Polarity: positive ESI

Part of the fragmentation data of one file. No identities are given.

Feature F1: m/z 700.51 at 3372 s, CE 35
[682.11, 100] [691.73, 61] [688.03, 55] [686.83, 50] [683.30, 46] [635.55, 34] [685.69, 34] [656.62, 32] [684.48, 28] [629.40, 28] [690.60, 24] [626.90, 23] [639.61, 21] [580.90, 21] [628.50, 18] [630.52, 17] [618.20, 14] [619.23, 13]

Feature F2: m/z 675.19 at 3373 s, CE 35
[661.95, 100] [657.61, 89] [633.51, 59] [656.87, 33] [274.26, 33] [661.11, 28] [665.96, 26] [632.53, 21] [610.99, 20] [345.36, 20] [460.38, 17] [630.75, 17] [353.11, 14] [528.99, 14] [658.90, 12] [615.37, 12] [629.56, 10] [659.68, 9]

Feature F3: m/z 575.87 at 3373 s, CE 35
[558.39, 100] [345.29, 70] [460.30, 51] [500.72, 38] [566.69, 34] [557.39, 30] [565.39, 23] [560.61, 22] [559.26, 20] [461.26, 19] [563.48, 19] [434.65, 11] [564.64, 11] [514.46, 9] [532.69, 9] [517.00, 8] [346.28, 8] [575.51, 7]

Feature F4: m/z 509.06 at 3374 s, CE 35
[500.04, 100] [494.32, 99] [463.87, 80] [499.24, 68] [493.56, 51] [464.78, 45] [491.19, 42] [449.22, 35] [497.64, 33] [492.18, 33] [466.81, 32] [279.25, 29] [435.86, 28] [434.72, 24] [490.09, 24] [355.25, 24] [496.08, 24] [227.02, 23]

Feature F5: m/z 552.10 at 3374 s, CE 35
[542.51, 100] [534.70, 60] [533.59, 55] [540.41, 54] [525.47, 49] [539.67, 46] [543.50, 40] [510.70, 31] [479.88, 31] [541.39, 27] [526.40, 27] [474.14, 27] [532.72, 27] [537.87, 26] [508.79, 25] [507.65, 24] [477.85, 23] [445.79, 22]

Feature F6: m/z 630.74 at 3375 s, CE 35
[618.32, 100] [619.14, 100] [622.34, 77] [612.12, 65] [586.58, 56] [460.03, 56] [619.90, 54] [621.58, 49] [617.08, 48] [555.35, 47] [569.40, 46] [610.21, 45] [537.20, 43] [565.21, 40] [573.27, 40] [615.36, 39] [564.30, 37] [563.05, 37]

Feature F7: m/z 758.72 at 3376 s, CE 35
[749.64, 100] [673.64, 14] [740.51, 13] [641.53, 11] [741.24, 10] [485.32, 7] [573.65, 6] [642.49, 6] [475.53, 5] [467.26, 4] [468.38, 4] [630.15, 4] [677.54, 4] [664.43, 3] [353.22, 3] [513.33, 3] [516.53, 3] [354.23, 3]

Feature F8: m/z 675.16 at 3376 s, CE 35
[657.49, 100] [661.68, 93] [633.54, 67] [665.77, 33] [274.24, 29] [610.81, 19] [662.42, 17] [460.40, 16] [345.31, 15] [611.61, 15] [660.01, 14] [632.56, 13] [609.55, 13] [353.16, 13] [528.92, 13] [658.72, 13] [656.33, 13] [629.41, 13]

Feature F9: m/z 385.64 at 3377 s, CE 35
[375.73, 100] [341.92, 85] [385.81, 81] [379.38, 80] [376.68, 72] [327.80, 71] [368.06, 71] [373.57, 64] [367.12, 64] [374.48, 57] [371.16, 52] [258.95, 51] [340.94, 50] [313.11, 49] [342.92, 49] [343.93, 48] [276.79, 45] [329.77, 45]

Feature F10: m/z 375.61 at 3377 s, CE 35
[330.84, 100] [331.84, 87] [356.99, 66] [375.68, 55] [358.16, 53] [264.61, 50] [366.26, 50] [246.92, 49] [363.84, 41] [348.88, 40] [351.78, 38] [369.77, 34] [348.09, 33] [349.85, 32] [317.70, 27] [360.20, 25] [333.72, 23] [364.74, 23]

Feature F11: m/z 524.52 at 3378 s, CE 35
[447.54, 100] [512.21, 57] [456.16, 55] [329.69, 39] [446.76, 32] [448.36, 32] [330.42, 28] [514.23, 21] [465.79, 20] [513.23, 19] [507.75, 19] [463.83, 18] [508.62, 17] [451.94, 15] [450.77, 14] [455.05, 14] [459.61, 13] [506.47, 12]

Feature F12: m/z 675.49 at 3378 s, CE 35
[661.86, 100] [657.28, 75] [633.34, 43] [274.22, 32] [657.93, 31] [611.05, 24] [634.00, 24] [665.74, 20] [345.35, 15] [460.42, 14] [529.01, 13] [353.29, 13] [666.40, 12] [630.37, 12] [658.75, 11] [609.45, 11] [629.43, 11] [630.99, 11]

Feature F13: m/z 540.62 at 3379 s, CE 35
[274.17, 100] [529.59, 87] [456.51, 72] [450.37, 53] [474.00, 52] [525.98, 51] [480.10, 51] [460.37, 48] [473.33, 44] [432.57, 35] [522.86, 27] [524.77, 25] [531.41, 25] [528.95, 22] [421.02, 21] [527.24, 21] [521.83, 21] [422.49, 21]

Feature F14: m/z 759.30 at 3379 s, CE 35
[749.75, 100] [673.70, 12] [641.50, 7] [741.09, 7] [740.49, 5] [642.54, 5] [485.31, 5] [573.65, 4] [630.21, 4] [467.27, 3] [475.37, 3] [741.73, 3] [664.71, 3] [468.34, 3] [513.43, 2] [677.56, 2] [354.18, 2]

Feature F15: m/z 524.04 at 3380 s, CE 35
[447.10, 100] [329.97, 63] [448.03, 60] [456.24, 49] [512.53, 48] [506.19, 34] [511.68, 34] [514.22, 29] [454.36, 25] [465.69, 23] [463.65, 20] [508.25, 18] [452.43, 16] [450.95, 16] [451.83, 15] [479.48, 14] [468.50, 14] [450.25, 14]

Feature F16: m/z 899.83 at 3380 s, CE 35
[887.82, 100] [887.18, 37] [683.99, 28] [674.98, 18] [674.26, 12] [661.83, 11] [648.51, 10] [676.05, 9] [682.98, 8] [881.57, 7] [633.29, 4] [684.92, 4] [652.86, 4] [647.11, 4] [660.70, 3] [665.81, 3] [575.39, 3] [882.43, 2]

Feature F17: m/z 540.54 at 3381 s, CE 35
[529.48, 100] [274.23, 86] [450.02, 73] [525.73, 70] [456.05, 69] [473.94, 48] [479.84, 36] [460.21, 36] [522.66, 29] [432.63, 27] [528.34, 24] [524.49, 24] [531.43, 24] [473.20, 23] [468.01, 22] [530.63, 22] [479.16, 22] [288.21, 21]

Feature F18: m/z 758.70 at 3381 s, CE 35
[749.62, 100] [740.71, 25] [673.64, 15] [641.47, 11] [485.29, 8] [573.47, 6] [642.64, 6] [467.27, 6] [475.42, 5] [664.64, 5] [677.50, 4] [468.36, 4] [629.93, 4] [513.36, 3] [516.42, 3] [354.17, 3] [353.24, 3] [440.39, 2]

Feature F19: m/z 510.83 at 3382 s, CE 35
[501.93, 100] [501.08, 62] [495.12, 59] [279.11, 57] [493.31, 47] [395.69, 40] [498.93, 33] [466.80, 33] [438.75, 31] [436.81, 26] [454.46, 26] [453.36, 22] [496.84, 22] [432.92, 21] [502.71, 21] [499.86, 20] [446.82, 19] [490.68, 18]

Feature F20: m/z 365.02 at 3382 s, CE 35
[320.97, 100] [355.86, 45] [321.88, 40] [364.95, 40] [346.52, 40] [361.88, 38] [353.28, 33] [276.79, 33] [294.66, 31] [349.96, 31] [339.04, 30] [319.69, 29] [338.19, 25] [322.96, 21] [309.17, 19] [340.80, 18] [360.19, 18] [293.78, 15]

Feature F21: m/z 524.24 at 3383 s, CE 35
[447.48, 100] [512.27, 55] [456.29, 50] [329.96, 49] [448.44, 32] [514.34, 29] [446.65, 27] [450.50, 26] [451.86, 25] [465.82, 23] [513.06, 23] [506.50, 21] [508.92, 18] [463.67, 18] [505.55, 16] [330.97, 14] [457.30, 14] [507.83, 14]

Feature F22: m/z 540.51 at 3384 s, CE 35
[523.00, 100] [473.14, 84] [530.25, 79] [521.90, 79] [274.21, 75] [529.35, 71] [524.99, 59] [526.87, 56] [528.04, 51] [467.82, 51] [532.07, 49] [450.41, 48] [531.14, 47] [460.36, 41] [540.49, 37] [468.97, 36] [455.64, 35] [524.00, 34]

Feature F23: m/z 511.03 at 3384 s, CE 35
[501.90, 100] [493.16, 33] [452.97, 16] [395.17, 15] [496.05, 14] [436.98, 13] [438.81, 12] [317.29, 12] [499.46, 10] [395.89, 10] [500.66, 9] [502.98, 9] [466.63, 9] [498.60, 8] [511.33, 8] [469.35, 7] [492.08, 7] [279.20, 7]

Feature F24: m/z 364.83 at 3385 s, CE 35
[320.13, 100] [320.87, 99] [347.10, 77] [355.70, 60] [338.76, 45] [361.77, 44] [337.95, 43] [349.93, 43] [321.83, 41] [364.90, 39] [323.74, 38] [341.90, 36] [322.63, 36] [340.94, 35] [308.89, 30] [345.93, 29] [358.87, 28] [276.91, 27]

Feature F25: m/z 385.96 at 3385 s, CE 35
[374.07, 100] [367.50, 58] [376.20, 49] [386.06, 45] [341.72, 42] [380.81, 41] [345.81, 38] [359.68, 37] [371.62, 36] [377.70, 34] [258.77, 32] [368.36, 32] [379.89, 31] [328.26, 29] [362.80, 29] [360.81, 27] [372.59, 27] [358.89, 27]

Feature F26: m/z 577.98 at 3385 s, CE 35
[560.31, 100] [455.16, 44] [342.19, 40] [324.22, 34] [569.03, 26] [565.98, 21] [568.14, 18] [562.21, 18] [251.11, 16] [559.16, 15] [565.20, 12] [561.04, 11] [427.24, 9] [506.70, 9] [533.63, 9] [466.93, 9] [223.05, 7] [381.22, 7]

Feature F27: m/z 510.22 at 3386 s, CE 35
[501.75, 100] [494.80, 49] [492.45, 44] [453.01, 41] [500.71, 37] [435.96, 26] [509.96, 22] [497.63, 22] [502.51, 21] [465.94, 18] [436.91, 18] [317.24, 17] [481.86, 17] [493.75, 17] [439.02, 17] [466.98, 16] [395.38, 16] [496.11, 14]

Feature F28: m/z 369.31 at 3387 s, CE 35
[360.21, 100] [242.84, 33] [366.06, 27] [350.98, 25] [344.74, 24] [325.90, 20] [364.03, 18] [327.07, 18] [324.65, 16] [352.18, 16] [357.27, 16] [360.88, 16] [342.86, 16] [340.96, 15] [345.72, 14] [358.81, 14] [310.67, 14] [353.89, 13]

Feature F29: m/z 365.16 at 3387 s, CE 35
[320.92, 100] [321.94, 67] [338.52, 59] [320.13, 40] [346.26, 40] [350.32, 36] [355.83, 32] [364.81, 32] [277.01, 32] [347.21, 31] [353.77, 30] [324.15, 27] [341.77, 26] [309.01, 25] [277.80, 23] [340.80, 23] [361.99, 23] [339.82, 23]

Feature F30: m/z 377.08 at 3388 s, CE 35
[332.77, 100] [333.81, 69] [249.93, 58] [331.74, 50] [359.17, 43] [376.77, 42] [366.67, 34] [304.78, 31] [371.34, 31] [350.76, 29] [338.63, 27] [367.59, 22] [320.87, 22] [373.33, 21] [365.37, 21] [353.77, 20] [351.78, 19] [267.80, 18]

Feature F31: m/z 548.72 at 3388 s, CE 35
[531.14, 100] [504.43, 87] [539.14, 77] [540.07, 71] [530.19, 61] [536.61, 61] [533.00, 56] [485.27, 52] [534.97, 51] [540.95, 46] [528.29, 46] [475.49, 41] [532.08, 40] [537.79, 36] [529.02, 34] [472.50, 33] [476.82, 32] [457.89, 30]

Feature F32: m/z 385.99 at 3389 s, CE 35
[368.14, 100] [373.86, 96] [367.21, 67] [341.71, 61] [360.81, 47] [380.04, 46] [359.72, 44] [376.64, 39] [374.63, 39] [258.86, 37] [382.84, 37] [329.10, 36] [371.53, 35] [345.52, 31] [381.12, 30] [277.78, 26] [379.07, 26] [377.37, 25]

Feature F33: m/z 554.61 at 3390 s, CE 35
[545.14, 100] [544.39, 32] [542.50, 31] [546.22, 27] [536.62, 22] [511.04, 20] [413.64, 20] [541.46, 18] [538.81, 18] [535.93, 17] [491.17, 15] [490.10, 13] [483.91, 12] [479.97, 12] [528.66, 10] [497.30, 10] [537.51, 10] [540.45, 9]

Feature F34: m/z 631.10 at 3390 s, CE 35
[621.83, 100] [612.87, 76] [610.73, 75] [616.07, 74] [619.37, 69] [620.33, 59] [613.92, 57] [568.21, 48] [586.80, 47] [614.56, 40] [618.51, 38] [573.49, 35] [616.87, 32] [561.63, 31] [558.74, 30] [570.23, 29] [588.13, 28] [571.61, 27]

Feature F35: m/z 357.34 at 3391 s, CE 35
[357.00, 100] [347.00, 57] [339.01, 51] [312.65, 45] [313.78, 42] [286.94, 32] [328.94, 32] [352.05, 30] [329.99, 30] [333.82, 26] [354.48, 25] [347.84, 24] [331.01, 24] [337.79, 23] [230.00, 22] [315.93, 21] [248.00, 21] [340.03, 21]

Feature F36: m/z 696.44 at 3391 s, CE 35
[679.36, 100] [687.22, 58] [684.32, 54] [623.49, 41] [683.35, 40] [686.48, 37] [678.63, 34] [685.18, 32] [677.71, 27] [622.04, 26] [681.09, 26] [636.99, 26] [624.34, 23] [614.71, 23] [688.07, 22] [638.15, 20] [682.20, 20] [619.60, 20]

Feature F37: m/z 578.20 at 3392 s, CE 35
[560.35, 100] [342.22, 58] [455.38, 58] [324.21, 42] [561.04, 33] [568.91, 28] [251.03, 26] [223.13, 13] [566.15, 12] [427.23, 12] [565.27, 10] [381.39, 9] [367.24, 9] [466.94, 9] [561.90, 9] [509.45, 8] [563.08, 8] [536.53, 6]

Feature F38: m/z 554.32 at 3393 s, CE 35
[544.98, 100] [413.42, 25] [543.75, 21] [536.08, 20] [541.19, 18] [541.86, 18] [539.10, 17] [545.90, 15] [490.22, 14] [510.95, 14] [538.12, 12] [484.35, 11] [526.79, 11] [449.05, 10] [509.73, 10] [547.64, 10] [542.89, 10] [534.11, 10]

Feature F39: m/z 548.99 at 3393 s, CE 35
[531.28, 100] [537.08, 83] [539.93, 78] [483.43, 76] [530.32, 71] [420.44, 70] [484.46, 68] [475.27, 55] [507.24, 53] [533.89, 51] [476.06, 51] [406.10, 45] [536.15, 43] [532.47, 43] [403.40, 42] [508.23, 41] [504.54, 41] [539.13, 37]

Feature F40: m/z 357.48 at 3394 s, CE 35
[357.81, 100] [348.02, 96] [339.98, 82] [346.82, 79] [313.97, 76] [313.12, 71] [338.88, 66] [354.01, 63] [301.89, 63] [230.01, 57] [334.80, 56] [329.89, 54] [331.84, 53] [314.99, 53] [333.77, 53] [286.99, 50] [328.84, 50] [351.55, 48]

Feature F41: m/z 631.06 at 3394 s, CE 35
[612.76, 100] [619.14, 85] [621.85, 65] [618.12, 55] [617.24, 43] [587.55, 42] [575.47, 40] [613.75, 34] [623.49, 29] [568.72, 28] [574.12, 28] [620.87, 28] [615.46, 26] [620.14, 25] [572.11, 24] [614.51, 23] [561.12, 22] [622.51, 22]

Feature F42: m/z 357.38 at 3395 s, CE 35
[339.03, 100] [347.71, 69] [229.82, 68] [354.21, 58] [329.91, 52] [247.90, 49] [346.47, 48] [331.82, 47] [313.84, 42] [345.40, 40] [333.75, 40] [351.47, 39] [328.98, 37] [312.92, 37] [337.89, 37] [286.97, 32] [283.70, 32] [297.04, 31]

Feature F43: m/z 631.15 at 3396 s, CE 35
[613.04, 100] [615.66, 83] [618.83, 64] [616.71, 51] [621.68, 48] [558.49, 46] [610.75, 42] [620.92, 39] [630.84, 38] [556.12, 33] [613.91, 33] [570.24, 32] [567.91, 32] [617.51, 30] [586.95, 28] [502.45, 27] [622.46, 24] [603.63, 21]

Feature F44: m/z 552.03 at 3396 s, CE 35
[542.66, 100] [467.96, 93] [533.34, 78] [474.33, 77] [551.77, 75] [535.25, 72] [539.42, 70] [534.32, 67] [540.71, 60] [543.37, 59] [479.31, 56] [424.85, 54] [507.98, 52] [536.85, 51] [532.08, 51] [480.16, 48] [541.72, 46] [439.38, 43]

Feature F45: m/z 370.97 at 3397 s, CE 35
[371.04, 100] [360.61, 88] [353.19, 66] [367.49, 63] [342.75, 59] [344.63, 59] [365.05, 57] [352.38, 56] [359.22, 54] [347.82, 49] [326.81, 47] [354.18, 42] [361.65, 38] [362.51, 35] [327.73, 35] [325.87, 32] [315.01, 30] [329.75, 30]

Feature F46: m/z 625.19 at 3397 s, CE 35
[501.49, 100] [607.07, 55] [610.09, 54] [616.59, 48] [613.43, 43] [612.64, 41] [615.77, 40] [580.66, 40] [550.75, 39] [582.91, 32] [562.57, 31] [608.01, 30] [605.40, 27] [608.81, 27] [611.18, 27] [564.85, 25] [558.26, 24] [552.96, 23]

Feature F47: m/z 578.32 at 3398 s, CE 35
[560.41, 100] [342.21, 63] [455.30, 62] [324.23, 45] [561.03, 40] [251.14, 26] [568.96, 20] [456.48, 14] [223.05, 14] [427.27, 14] [381.36, 13] [367.06, 12] [467.07, 10] [343.34, 10] [565.88, 9] [234.20, 9] [509.37, 9] [569.57, 8]

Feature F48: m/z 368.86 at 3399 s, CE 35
[360.17, 100] [368.96, 59] [362.83, 43] [324.97, 38] [344.76, 31] [351.06, 28] [282.07, 26] [365.75, 24] [280.83, 23] [297.24, 22] [311.92, 21] [324.06, 21] [342.02, 20] [243.00, 19] [363.83, 18] [350.13, 17] [358.98, 17] [342.77, 17]

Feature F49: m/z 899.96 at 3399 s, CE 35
[887.91, 100] [887.29, 21] [674.71, 19] [684.02, 16] [675.71, 11] [661.99, 9] [648.67, 9] [683.27, 8] [684.98, 6] [653.00, 6] [633.52, 5] [882.12, 4] [632.91, 3] [881.46, 3] [657.16, 3] [647.12, 3] [665.75, 2] [661.05, 2]

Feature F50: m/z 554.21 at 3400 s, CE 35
[544.93, 100] [489.89, 32] [535.93, 31] [479.91, 29] [510.34, 27] [542.08, 25] [541.47, 24] [543.86, 22] [527.61, 21] [538.95, 21] [540.36, 21] [511.81, 20] [404.42, 20] [413.29, 18] [542.91, 18] [471.50, 15] [536.65, 13] [509.38, 13]

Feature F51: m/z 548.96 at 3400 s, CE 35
[420.38, 100] [537.04, 76] [475.61, 51] [484.47, 49] [507.66, 47] [406.32, 44] [483.76, 40] [411.97, 31] [539.17, 30] [531.31, 30] [394.51, 29] [403.20, 28] [536.29, 28] [419.58, 23] [537.96, 21] [530.50, 21] [540.16, 20] [532.37, 19]

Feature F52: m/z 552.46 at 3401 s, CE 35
[540.34, 100] [534.23, 86] [537.05, 82] [543.05, 82] [507.81, 46] [495.29, 46] [509.06, 43] [477.80, 42] [475.19, 41] [542.10, 40] [422.98, 40] [510.30, 39] [479.77, 38] [478.87, 36] [491.75, 35] [537.85, 35] [488.18, 34] [511.47, 34]

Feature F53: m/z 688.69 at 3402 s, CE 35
[675.53, 100] [674.67, 65] [460.36, 46] [624.62, 25] [679.39, 24] [673.53, 23] [672.25, 21] [678.44, 17] [643.90, 16] [670.49, 14] [676.65, 12] [627.20, 12] [671.19, 12] [668.51, 12] [613.70, 12] [610.59, 11] [345.19, 9] [631.45, 9]

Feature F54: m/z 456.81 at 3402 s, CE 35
[456.69, 100] [439.23, 82] [444.49, 75] [447.25, 74] [448.02, 59] [441.60, 51] [438.25, 46] [451.05, 38] [440.54, 36] [412.20, 34] [415.18, 31] [416.31, 28] [454.06, 24] [393.07, 23] [398.24, 23] [390.83, 23] [392.03, 23] [329.19, 22]

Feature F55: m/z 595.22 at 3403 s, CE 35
[585.73, 100] [577.06, 90] [579.67, 64] [551.60, 58] [586.67, 57] [580.66, 52] [595.30, 48] [550.59, 45] [583.64, 41] [522.76, 37] [581.60, 34] [523.67, 33] [532.59, 33] [568.65, 32] [520.32, 31] [584.52, 30] [537.64, 26] [559.86, 26]

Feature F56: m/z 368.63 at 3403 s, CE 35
[344.79, 100] [324.68, 95] [362.69, 95] [351.20, 69] [368.88, 68] [365.39, 64] [350.04, 54] [282.11, 49] [342.79, 47] [353.95, 42] [360.29, 41] [352.87, 40] [341.92, 39] [340.09, 36] [361.83, 33] [354.82, 32] [326.83, 31] [279.67, 30]

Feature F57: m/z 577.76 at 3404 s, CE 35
[560.33, 100] [342.12, 54] [455.24, 52] [324.15, 40] [251.19, 23] [568.77, 18] [223.11, 11] [558.97, 11] [509.30, 9] [561.06, 9] [381.27, 9] [566.19, 9] [427.34, 8] [562.31, 8] [234.16, 7] [565.17, 7] [466.82, 7] [567.31, 7]

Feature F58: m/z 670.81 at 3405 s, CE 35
[661.99, 100] [653.25, 99] [656.67, 88] [655.71, 77] [652.19, 73] [654.50, 69] [659.19, 55] [605.30, 54] [657.91, 52] [596.79, 52] [611.10, 49] [650.52, 47] [658.54, 43] [670.47, 42] [609.78, 42] [661.12, 32] [627.25, 30] [598.71, 30]

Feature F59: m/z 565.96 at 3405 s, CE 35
[557.18, 100] [547.40, 85] [554.44, 78] [521.90, 67] [555.41, 61] [553.65, 58] [556.40, 55] [548.44, 54] [549.50, 50] [550.35, 48] [552.92, 41] [545.69, 40] [565.66, 37] [493.84, 35] [523.15, 35] [481.14, 34] [508.17, 34] [500.46, 33]

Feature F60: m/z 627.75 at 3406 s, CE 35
[612.26, 100] [615.63, 91] [610.71, 79] [618.89, 66] [618.25, 58] [613.74, 46] [584.96, 43] [582.89, 39] [570.94, 31] [617.12, 31] [554.16, 31] [555.54, 27] [607.16, 27] [602.85, 26] [563.44, 25] [551.12, 25] [571.61, 24] [509.29, 23]
